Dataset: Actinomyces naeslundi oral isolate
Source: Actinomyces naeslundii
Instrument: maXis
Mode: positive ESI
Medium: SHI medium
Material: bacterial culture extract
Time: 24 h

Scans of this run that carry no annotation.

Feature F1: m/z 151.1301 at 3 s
m/z  intensité
107.0629  9
110.0134  10
116.9260  9
117.0573  12
120.0816  22
122.0974  12
129.0166  11
132.0081  16
134.0953  88
134.9426  6
135.1032  100
136.1074  39
148.9762  9
151.1313  23

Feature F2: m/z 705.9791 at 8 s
m/z  intensité
357.8304  15
358.4293  13
369.0072  17
496.4659  16
507.8157  16
518.0247  14
529.9009  16
531.7120  14
539.9167  16
541.9951  14
542.4353  15
566.9151  17
595.0478  24
602.0236  14
602.5965  15
644.0135  100
645.0129  48
705.9879  37

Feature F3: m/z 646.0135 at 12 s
m/z  intensité
644.0106  100
646.0178  10

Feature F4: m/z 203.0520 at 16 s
m/z  intensité
111.0511  5
114.9565  3
135.9825  4
142.9508  2
147.0294  5
148.1149  4
159.1372  5
164.9293  15
170.0744  4
184.1116  3
185.0902  3
186.0228  4
188.0887  4
188.1269  2
203.0524  100

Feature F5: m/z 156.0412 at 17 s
m/z  intensité
95.0616  11
96.9237  9
109.0385  13
109.0738  7
110.0708  18
112.0527  10
113.0705  9
114.0471  7
137.0685  4
138.0535  6
140.1449  8
156.0398  100

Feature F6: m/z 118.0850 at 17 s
m/z  intensité
101.0340  4
102.0569  3
116.0697  16
118.0854  100

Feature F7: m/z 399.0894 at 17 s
m/z  intensité
127.0842  5
142.9508  6
158.9213  12
160.9197  5
164.9296  7
180.9025  100
203.0712  6
216.8741  6
217.0650  6
219.0275  13
222.8828  6
260.8400  5
278.8764  6
282.8483  7
298.9037  5
300.8579  7
301.8666  5
302.8529  5

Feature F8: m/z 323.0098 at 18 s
m/z  intensité
116.0708  17
124.9386  10
136.9301  15
140.0695  7
142.9462  100
143.0316  8
145.0472  15
150.1288  7
158.9765  9
203.0509  27
208.1019  8
218.9809  7
232.0561  8
233.9843  7
244.9943  7
246.9920  7
267.8810  8
284.9895  7

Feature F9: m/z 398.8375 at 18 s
m/z  intensité
143.0085  13
164.9295  13
174.0161  13
180.9013  100
182.9075  12
182.9707  13
203.0475  21
217.0260  20
219.0271  44
228.9731  12
232.8866  12
235.1212  12
251.0464  12
257.9934  13
300.8672  18
302.8528  12
356.0443  12
377.9957  15

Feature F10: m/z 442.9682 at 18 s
m/z  intensité
98.9827  10
116.9903  11
158.9965  11
164.9304  50
174.0371  11
225.0360  17
229.0322  15
246.9451  10
254.0320  10
261.0108  18
261.0568  100
262.9064  55
264.0220  11
266.0827  10
309.9944  12
310.9483  10
354.8648  18
370.8329  10

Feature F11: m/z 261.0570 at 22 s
m/z  intensité
94.9781  7
97.0314  7
128.0169  8
131.0042  11
136.9313  10
145.0506  11
170.1184  8
170.9137  7
172.9465  7
172.9979  7
175.0019  8
182.9868  7
192.9562  7
198.0941  7
209.0618  7
214.0319  8
229.0334  21
261.0576  100

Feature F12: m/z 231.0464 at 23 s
m/z  intensité
103.0747  13
112.9995  12
116.9602  13
118.9232  14
126.0206  13
127.0033  14
128.9509  25
135.9453  21
142.9462  13
144.9548  28
154.9447  12
163.9738  12
170.0354  14
184.1030  15
196.9829  13
199.0195  27
215.0142  13
231.0465  100

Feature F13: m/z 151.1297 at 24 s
m/z  intensité
104.0651  4
107.0738  4
110.0153  5
110.9748  4
120.0803  19
122.0927  6
131.9984  5
134.0950  46
135.1034  100
136.0109  10
136.1047  12
142.0075  4
148.1100  5
151.1307  23

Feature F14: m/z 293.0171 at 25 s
m/z  intensité
98.9852  24
110.9748  24
144.9581  22
156.9800  61
162.0222  19
172.9557  29
174.9911  56
175.9915  31
185.0169  17
192.9998  31
225.9954  17
230.1322  20
234.0164  17
258.1308  23
275.0070  100
276.1425  46
277.0269  22
290.9828  19

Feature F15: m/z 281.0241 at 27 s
m/z  intensité
162.9965  100
167.1798  6
171.0803  6
174.0082  7
174.9888  6
181.0080  21
181.2304  8
182.0109  11
182.9787  8
193.0005  6
201.0493  6
216.9769  6
240.9490  6
245.0036  12
263.0133  43
264.0170  10
267.1193  7
279.1203  6

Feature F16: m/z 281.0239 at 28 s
m/z  intensité
111.0049  14
121.0132  11
135.0043  19
145.9910  14
153.0134  23
154.0763  11
160.9700  11
162.9979  100
164.0033  14
165.0660  13
170.9825  12
181.0065  52
182.0806  16
211.0058  10
235.0251  12
245.0030  13
249.1611  11
263.0128  46

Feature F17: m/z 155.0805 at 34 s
m/z  intensité
95.0615  10
99.0909  9
107.0586  12
107.0751  11
110.9728  9
118.9210  22
123.0159  10
124.9868  7
125.9670  8
127.0370  8
127.0878  14
134.0076  10
137.0730  8
141.0179  7
147.0124  9
152.0622  8
153.0972  7
155.0818  100

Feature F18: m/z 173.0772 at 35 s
m/z  intensité
106.9907  9
115.9658  13
118.9171  9
124.9906  9
125.0596  10
129.0232  8
131.9514  8
132.0046  10
136.9298  21
139.0022  11
146.0392  10
150.0053  8
154.9449  11
155.0116  9
161.9994  11
166.9972  11
171.0569  12
173.0785  100

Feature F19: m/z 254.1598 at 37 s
m/z  intensité
112.0221  4
115.9594  7
125.0696  7
128.9871  5
136.9342  5
139.9706  4
153.0628  7
154.0715  4
154.9423  4
156.9504  5
167.1152  21
195.1127  55
195.1799  4
196.1136  6
205.9914  4
218.0630  4
231.9569  4
254.1595  100

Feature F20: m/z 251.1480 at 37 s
m/z  intensité
98.9840  22
99.0672  26
110.0687  38
120.0191  21
127.9764  21
138.0675  21
151.9862  22
155.0042  21
159.0242  21
167.1181  32
182.9546  25
190.9945  21
195.1126  93
203.9939  28
225.0033  21
235.9612  23
243.9332  23
251.1479  100

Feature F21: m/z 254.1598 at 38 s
m/z  intensité
98.0588  13
112.0854  8
122.0968  7
125.0695  26
126.0737  9
138.9623  6
154.0710  7
166.1335  8
167.1172  19
168.1154  7
187.0148  4
194.1263  9
195.1116  100
195.9091  6
196.1146  7
230.9540  5
237.1355  6
254.1615  100

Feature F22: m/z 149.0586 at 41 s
m/z  intensité
103.0525  5
105.0542  10
105.0685  4
108.0797  5
110.0049  5
110.9777  4
115.0247  4
117.0139  6
118.9173  5
120.0802  10
121.0855  5
124.0135  5
128.9509  5
131.9992  6
134.0963  43
135.1036  100
136.1084  13
138.0956  5

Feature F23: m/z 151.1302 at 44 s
m/z  intensité
106.0028  7
107.0713  4
109.0551  5
114.9778  5
120.0833  6
128.0215  4
134.0971  33
135.1033  100
136.1051  11
149.1194  5
151.1307  24

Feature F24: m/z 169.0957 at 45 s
m/z  intensité
92.9870  12
96.0791  14
98.0548  13
101.9463  13
103.0536  12
106.0051  16
109.0759  12
117.0507  12
121.0825  14
125.0707  12
125.9883  13
128.9532  13
143.0483  14
145.9791  15
149.1315  15
152.0304  15
157.0277  14
169.0970  100

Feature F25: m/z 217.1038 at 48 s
m/z  intensité
104.0550  12
110.9734  14
118.9266  14
118.9321  21
119.0704  12
126.0542  12
129.9903  13
131.0292  13
136.9311  13
141.9791  12
169.9861  14
174.9046  13
183.0191  12
184.1220  15
188.1186  12
193.9611  14
197.0891  12
217.1041  100

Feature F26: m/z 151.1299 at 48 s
m/z  intensité
92.0586  10
106.0622  18
107.0740  8
110.9944  7
112.0052  8
119.0139  8
120.0816  12
128.0124  8
128.9848  8
131.0134  6
132.0050  12
134.0950  54
135.1034  100
135.1297  8
136.1081  7
136.1542  6
146.9979  6
151.1290  51

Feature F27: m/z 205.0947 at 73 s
m/z  intensité
115.0511  20
116.0486  10
117.0553  20
118.0644  32
119.0683  13
131.0750  11
132.0822  11
142.0652  14
143.0733  29
144.0797  32
146.0581  70
147.0608  11
159.0913  32
170.0586  14
187.0013  10
188.0697  100
189.0717  39
193.1169  10

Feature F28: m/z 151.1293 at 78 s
m/z  intensité
93.0542  7
104.0449  6
106.0648  6
110.0070  6
110.9734  6
116.9302  6
118.9836  7
119.0140  6
119.0466  6
120.0817  16
121.0264  6
124.0091  6
128.0215  5
132.0109  10
134.0953  40
135.1038  100
136.1071  23
151.1296  23

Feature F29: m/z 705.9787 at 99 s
m/z  intensité
248.9822  10
359.9153  13
362.8398  12
411.8793  12
417.0289  17
439.9446  12
501.9664  11
550.1104  14
573.9690  10
602.0177  30
622.0089  10
631.9306  11
644.0083  100
645.0174  45
645.1114  11
662.6994  11
699.7584  10
705.9785  38

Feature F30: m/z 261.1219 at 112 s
m/z  intensité
105.9947  13
107.0474  75
119.0501  14
128.9894  10
136.0750  60
145.0501  11
147.0441  12
154.0721  17
154.9431  11
173.0201  11
174.9943  13
180.0322  11
203.1705  11
222.0932  11
233.1258  16
240.0202  12
256.0919  14
261.1232  100

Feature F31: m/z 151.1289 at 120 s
m/z  intensité
107.0073  9
110.0134  11
110.9736  7
112.9531  7
114.9950  10
120.0823  27
132.0041  18
134.0952  51
134.9542  8
135.1027  100
136.1089  9
136.9289  5
137.1082  7
148.9738  9
151.1292  47

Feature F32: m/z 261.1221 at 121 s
m/z  intensité
93.0619  3
98.0607  10
107.0483  22
108.0512  5
109.0635  4
113.0692  5
119.0470  5
136.0748  50
137.0784  4
147.0424  3
153.0630  5
154.0718  11
155.0798  14
188.1063  3
219.1103  10
233.1269  9
237.1154  4
261.1230  100

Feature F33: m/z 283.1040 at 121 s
m/z  intensité
101.9625  10
112.9891  10
135.0073  10
150.9698  9
152.9472  10
165.0076  12
173.9428  10
181.1638  12
185.9007  10
195.1717  11
197.1284  11
207.9959  10
211.9497  10
223.0137  16
253.0943  10
265.1082  14
269.0487  10
283.1049  100

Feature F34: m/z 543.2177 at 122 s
m/z  intensité
188.0069  8
197.1256  16
283.1045  100
283.2755  10
284.1047  26
299.0707  16
334.0764  8
335.0995  11
337.0829  7
345.0670  14
363.0814  14
381.9608  8
423.2828  7
436.0587  9
443.5421  9
444.4857  12
486.2446  10
507.4975  9

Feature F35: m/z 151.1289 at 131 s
m/z  intensité
93.0696  7
103.0485  6
108.0826  7
112.0095  6
120.0790  7
122.0972  8
123.0977  7
124.0136  6
128.9532  8
132.0075  8
133.0120  8
134.0947  48
135.1035  100
136.0832  6
136.1064  17
140.0389  10
146.9926  9
151.1303  21

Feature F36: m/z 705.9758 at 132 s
m/z  intensité
107.9647  11
258.9727  11
349.0345  11
384.3293  12
455.9855  11
520.0153  9
587.9812  10
613.7625  12
615.8746  13
620.3723  13
639.9761  11
644.0048  100
644.5558  12
644.8893  9
645.0059  14
659.7928  11
679.9792  11
689.9956  10

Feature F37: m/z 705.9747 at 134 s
m/z  intensité
116.0688  11
269.9962  11
302.9396  12
365.8297  10
462.3687  12
495.4114  9
498.0150  11
507.0270  14
508.9243  10
509.9351  10
515.8123  12
539.9954  10
552.4050  14
593.8157  10
602.0326  25
644.0124  100
645.0145  19
705.9789  29

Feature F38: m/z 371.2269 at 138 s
m/z  intensité
155.0788  28
200.8651  15
204.0906  15
215.1380  100
248.9917  15
271.9289  16
272.1615  29
273.9214  16
288.9818  16
289.9906  15
291.3275  16
292.0413  16
307.8958  16
326.1036  16
335.0920  15
339.0016  23
348.0031  18
371.2295  49

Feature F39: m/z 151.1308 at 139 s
m/z  intensité
90.9923  9
91.9363  5
94.9975  5
95.0693  5
106.0623  10
110.0080  10
110.9756  11
115.0546  5
115.9465  5
118.9792  7
120.0773  9
130.0652  6
132.0027  15
134.0949  42
134.9424  6
135.1038  100
136.1053  14
151.1306  9

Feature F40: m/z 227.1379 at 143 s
m/z  intensité
101.9473  10
114.0541  15
115.9667  7
116.0709  7
125.0713  12
126.0542  9
128.9487  11
136.9301  7
141.0629  6
151.9372  9
153.1071  11
181.0969  41
187.0992  7
192.9537  8
199.1482  11
201.0033  7
204.9445  7
227.1376  100

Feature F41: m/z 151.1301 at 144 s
m/z  intensité
94.0591  7
105.0563  6
106.0644  10
107.0708  10
108.0846  13
110.9693  9
111.0050  8
115.0525  10
119.0661  12
120.0814  22
128.0102  6
128.9835  12
131.9991  7
134.0951  42
135.1034  100
135.9431  4
136.1058  38
151.1287  31

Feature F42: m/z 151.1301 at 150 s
m/z  intensité
106.0664  6
107.0855  5
110.9727  6
122.0753  5
132.0066  6
133.0878  4
134.0967  47
135.1032  100
135.1437  5
136.1080  11
136.9334  5
147.0005  7
151.1321  15

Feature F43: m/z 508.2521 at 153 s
m/z  intensité
110.0674  18
156.0766  13
227.1139  37
239.9309  15
265.1262  14
300.8546  16
304.8826  12
324.8791  14
328.0402  12
377.9922  14
395.1536  13
413.0073  14
436.4247  15
445.7084  15
450.9964  15
461.9538  13
495.4957  17
508.2483  100

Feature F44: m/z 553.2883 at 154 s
m/z  intensité
158.0971  12
231.1499  15
251.0960  12
255.1597  12
285.1512  17
329.1948  13
334.1785  12
342.1786  24
382.7024  23
411.7182  12
456.8904  12
466.2413  12
467.1442  12
475.2411  15
476.2601  20
497.2860  13
544.2655  24
553.2896  100

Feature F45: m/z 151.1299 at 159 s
m/z  intensité
90.9772  10
103.0627  9
106.0767  7
107.0711  6
108.8994  8
110.9757  8
120.0816  18
124.0136  6
125.0041  9
132.0027  23
133.0649  6
134.0964  60
135.0027  6
135.1035  100
135.9014  6
136.1084  15
139.0586  9
151.1299  18

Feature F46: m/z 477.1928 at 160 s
m/z  intensité
133.9917  10
143.8852  12
155.0886  11
249.0798  10
250.9270  13
251.0798  100
252.0874  16
270.1042  10
279.8727  11
295.1960  11
297.0350  13
301.0963  10
314.1681  11
325.0983  10
438.5269  12
440.0452  10
462.9425  12
477.1862  11

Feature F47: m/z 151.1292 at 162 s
m/z  intensité
92.0700  7
94.0668  9
110.0117  7
110.9757  7
111.0197  7
116.9582  7
118.9880  9
120.0815  17
120.1174  8
128.0171  12
132.0068  17
134.0949  40
134.9432  7
135.1033  100
136.1088  17
147.9673  8
149.0174  7
151.1310  32

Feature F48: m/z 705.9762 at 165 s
m/z  intensité
201.0288  14
204.0879  19
413.9218  14
440.3416  18
446.7335  14
470.2765  15
499.9044  14
522.8694  15
524.5865  14
536.9062  18
581.8540  21
584.8920  18
593.2581  15
622.0193  23
644.0107  100
644.0811  14
645.0091  33
660.1100  16

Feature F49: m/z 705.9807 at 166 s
m/z  intensité
274.8875  9
303.1788  13
378.8362  9
430.0000  12
439.9283  9
443.6974  9
445.2667  10
450.7935  11
522.8058  13
541.9863  10
602.0203  21
608.9059  11
644.0060  100
655.2512  11
672.8624  11
685.8513  9
698.6960  10
705.9733  26

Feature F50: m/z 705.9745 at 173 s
m/z  intensité
315.2096  10
353.1852  12
390.8374  10
396.1987  8
420.3278  9
423.9384  11
425.3492  12
485.6877  17
517.9798  12
558.5545  15
595.6116  8
609.7067  10
644.0115  100
645.0146  26
646.9026  9
663.9968  10
669.9951  9
703.3806  10

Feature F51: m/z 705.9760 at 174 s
m/z  intensité
148.0569  10
209.0822  11
314.1751  10
359.9458  10
366.0467  10
449.1343  14
455.0247  10
470.0046  11
471.8358  12
565.3575  12
602.0742  12
644.0085  100
644.7732  12
645.0075  21
646.0206  9
683.3047  12
685.4186  11
705.9771  12

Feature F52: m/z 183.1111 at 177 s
m/z  intensité
96.9728  8
97.9666  9
99.9342  9
113.9664  9
115.0483  10
116.9754  9
127.0461  9
128.1274  11
128.9533  9
128.9827  9
132.0224  8
136.0545  10
146.9402  9
155.1157  100
157.0154  9
160.9869  16
180.0189  9
183.1139  14

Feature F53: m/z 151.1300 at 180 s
m/z  intensité
88.0137  6
109.0385  6
110.0050  5
111.0239  5
115.9402  7
120.0797  16
121.0677  6
122.0269  5
124.0158  5
132.0063  13
132.0635  5
133.0292  6
134.0961  39
135.1041  100
136.1057  10
148.0762  7
149.1219  5
151.1292  16

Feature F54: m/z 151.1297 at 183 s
m/z  intensité
91.0550  6
104.0104  9
110.9758  5
113.9706  8
118.0670  6
119.0791  6
120.0795  13
122.0928  6
123.0983  7
124.9684  5
128.0170  5
128.9848  5
132.0045  5
134.0961  31
135.1028  100
136.1068  14
137.0266  4
151.1290  29

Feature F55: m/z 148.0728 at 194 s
m/z  intensité
119.0749  9
120.0760  8
122.0226  7
122.0971  12
124.0144  32
128.9827  9
132.0018  10
132.0819  9
133.0099  9
134.0955  33
135.1043  100

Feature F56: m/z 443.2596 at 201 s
m/z  intensité
129.1003  9
155.9722  9
210.0042  8
227.0921  7
231.0016  10
231.1015  9
233.1250  100
234.0714  8
234.1286  11
236.1022  8
251.1350  32
273.1020  8
310.0930  8
363.1587  8
367.9646  8
400.1064  8
402.1273  13
425.7393  10

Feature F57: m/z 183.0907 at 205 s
m/z  intensité
97.9657  5
101.9485  8
101.9806  5
115.0531  23
116.9690  5
120.9805  5
129.0697  5
139.0446  5
140.0461  8
141.9569  14
142.0633  5
143.0607  5
146.0660  5
153.1442  4
160.0626  4
168.0677  10
181.0726  4
183.0910  100

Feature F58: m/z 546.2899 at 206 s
m/z  intensité
116.0688  12
116.0838  12
136.0737  34
224.0968  11
233.1255  31
261.1205  23
263.1337  14
266.9732  14
320.9205  16
338.1009  13
338.1668  12
376.1845  100
403.2214  14
414.9388  11
424.4712  13
443.1107  11
451.2669  20
542.2365  13

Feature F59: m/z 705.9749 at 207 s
m/z  intensité
189.0836  14
276.1229  13
283.9459  12
411.9725  11
434.3151  16
457.3456  12
459.5103  13
497.5267  11
519.9156  12
527.4302  12
547.9330  11
598.3005  11
626.7586  10
644.0120  100
645.0143  21
649.9636  12
669.4078  14
686.9409  11

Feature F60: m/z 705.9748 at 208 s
m/z  intensité
143.0794  11
173.0725  15
195.9901  14
240.0203  12
298.1403  12
365.8108  11
430.1115  11
582.0174  13
588.4400  12
599.0018  11
602.0009  13
611.9103  12
643.9045  15
644.0076  100
645.0159  20
649.2840  12
651.0347  16
705.9778  19

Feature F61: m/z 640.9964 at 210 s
m/z  intensité
226.1194  85
341.9213  56
355.1516  52
408.4296  51
455.2159  53
472.2384  68
483.9700  59
484.4737  52
488.5521  60
539.8619  70
542.6724  67
582.6371  54
604.0295  50
622.0245  49
637.6074  55
638.2659  53
639.3474  100
641.0013  53

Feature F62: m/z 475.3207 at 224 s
m/z  intensité
112.9870  11
134.9426  14
234.1309  11
275.9314  14
278.9978  14
319.1085  12
322.1198  18
373.1598  10
387.9315  19
390.1297  15
391.0108  12
402.1674  15
408.9447  15
414.2745  16
416.1765  15
416.2473  12
441.4535  14
475.3276  100

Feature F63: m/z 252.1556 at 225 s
m/z  intensité
104.9565  9
125.9606  11
130.9954  8
143.0842  9
145.0190  8
146.0514  9
161.0007  10
161.9617  8
162.9256  10
163.9204  9
191.9820  10
199.1372  10
212.9403  10
214.0265  10
214.9213  9
223.9540  11
231.9737  8
252.1565  100

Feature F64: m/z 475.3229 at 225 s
m/z  intensité
100.9902  8
208.9644  9
258.9730  9
264.8801  9
267.9825  15
270.1043  8
270.9718  11
324.2306  11
325.9746  12
351.9410  9
353.1031  9
359.9914  8
364.9930  10
365.1984  8
367.1406  8
388.1550  12
437.2694  11
475.3238  100

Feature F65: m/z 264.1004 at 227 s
m/z  intensité
132.0750  5
136.0036  6
137.0498  6
139.0587  8
142.0410  7
154.0717  5
160.0466  7
169.0505  6
172.1147  10
174.9879  6
189.1276  5
197.0224  7
217.0770  6
217.1298  5
245.1292  8
249.0611  6
249.0831  5
264.1021  100

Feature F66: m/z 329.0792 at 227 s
m/z  intensité
154.0159  10
191.0125  10
191.1253  11
215.0351  12
231.0743  10
236.0717  12
249.1113  10
256.0603  16
264.0968  20
267.1104  26
283.0739  54
284.0760  10
301.0837  100
302.0870  29
306.1142  10
319.0938  85
327.1542  14
329.0819  32

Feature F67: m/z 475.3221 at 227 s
m/z  intensité
176.0596  6
201.0430  7
230.0589  6
232.0980  6
233.0207  7
247.9316  6
267.1100  6
278.9911  7
283.0744  10
328.0620  7
330.0837  6
331.2165  6
353.1442  6
391.0776  6
417.8387  6
433.1880  7
452.5547  13
475.3244  100

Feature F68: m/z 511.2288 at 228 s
m/z  intensité
208.9731  8
209.9784  8
265.1037  8
266.1774  14
267.1090  100
268.1086  9
269.1664  8
325.9459  8
349.0795  8
376.1144  9
389.1595  8
399.2552  9
448.9028  8
448.9872  8
453.4218  8
453.7057  10
491.8744  9
509.2257  8

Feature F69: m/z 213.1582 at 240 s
m/z  intensité
109.0948  9
114.0409  10
114.0924  11
128.9850  10
134.9426  13
140.1424  15
140.9946  14
141.1466  12
168.1383  31
173.0516  11
174.9813  11
176.9640  12
185.1610  10
189.0263  12
192.9097  12
199.0979  12
211.1441  22
213.1569  100

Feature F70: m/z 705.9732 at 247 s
m/z  intensité
315.1780  13
345.0271  11
371.8462  16
396.4843  11
430.3677  11
444.7548  14
455.9935  12
472.1432  11
495.8594  16
502.4266  12
505.9481  11
603.0470  13
618.7432  15
640.7172  12
644.0107  100
645.0091  21
683.3522  13
690.9952  12

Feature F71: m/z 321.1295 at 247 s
m/z  intensité
139.0094  12
156.8908  12
158.9994  10
161.0992  9
169.0045  9
186.9226  11
210.9023  13
212.0020  9
221.9363  11
242.0753  15
256.9050  14
280.1326  12
290.2012  11
294.1473  16
296.0996  12
297.0935  11
319.2330  9
321.1273  100

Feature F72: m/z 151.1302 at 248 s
m/z  intensité
91.0551  4
104.0511  5
119.0185  6
120.0780  11
121.0820  5
132.0024  11
132.0774  5
134.0586  5
134.0960  47
134.9457  5
135.1030  100
136.1061  22
151.1287  13

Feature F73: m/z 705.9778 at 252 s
m/z  intensité
120.0826  10
310.9735  10
326.9420  13
388.6767  9
409.2870  13
425.9614  9
454.2104  9
478.0211  12
517.9938  11
537.4003  15
593.9958  13
620.8986  9
644.0100  100
645.0094  16
691.3825  11
702.3101  11
704.1784  16
705.9753  38

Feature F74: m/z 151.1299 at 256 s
m/z  intensité
104.9646  5
105.0544  4
106.0624  4
120.0804  12
121.0791  4
124.0802  5
130.9681  5
132.0042  5
134.0963  36
135.1030  100
136.1081  16
149.1196  6
151.1297  19
